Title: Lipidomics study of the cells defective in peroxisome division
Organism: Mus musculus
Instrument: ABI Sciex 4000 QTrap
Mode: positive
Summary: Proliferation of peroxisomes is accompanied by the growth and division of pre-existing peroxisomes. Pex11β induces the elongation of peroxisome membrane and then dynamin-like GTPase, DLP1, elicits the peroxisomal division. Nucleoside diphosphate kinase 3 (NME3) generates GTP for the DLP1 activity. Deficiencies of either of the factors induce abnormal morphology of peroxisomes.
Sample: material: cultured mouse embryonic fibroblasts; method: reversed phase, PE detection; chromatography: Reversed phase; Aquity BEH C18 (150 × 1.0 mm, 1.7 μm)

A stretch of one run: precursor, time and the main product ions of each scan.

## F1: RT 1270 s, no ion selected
   Ion m/z        int
    425.30         33
    429.10         33
    440.30         33
    453.57         67
    453.95         33
    454.10        100
    454.40         33
    468.60         33
    472.00         33
    493.60         33
    514.10         33
    611.00         67
    639.00         33

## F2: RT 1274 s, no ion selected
   Ion m/z        int
    502.90         50
    925.20        100

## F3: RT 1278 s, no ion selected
   Ion m/z        int
    409.00         50
    440.40        100
    450.70         50
    453.20        100
    453.80        100
    454.45         50
    513.80         50

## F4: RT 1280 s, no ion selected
   Ion m/z        int
    434.40        100
    438.10        100
    768.30        100

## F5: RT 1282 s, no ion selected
   Ion m/z        int
    408.90        100

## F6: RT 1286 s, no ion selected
   Ion m/z        int
    439.80        100
    453.65         33
    453.78         67
    454.35         33
    467.90         33
    486.10         67
    510.70         33
    513.90         33
    514.60         33

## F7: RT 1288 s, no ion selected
   Ion m/z        int
    474.70         50
    846.50         50
   1115.50        100

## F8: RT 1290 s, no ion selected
   Ion m/z        int
    436.40        100
    450.80        100
    846.10        100

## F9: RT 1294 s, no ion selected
   Ion m/z        int
    440.00         50
    453.30        100
    454.30         50
    454.65         50
    468.40         50
    471.80         50
    513.95         50
    514.40         50
    514.70         50

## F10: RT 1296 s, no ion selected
   Ion m/z        int
    527.20        100

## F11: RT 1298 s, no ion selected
   Ion m/z        int
    924.90        100

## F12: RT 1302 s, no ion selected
   Ion m/z        int
    436.60        100
    453.60        100
    454.05        100
    454.30        100
    636.40        100
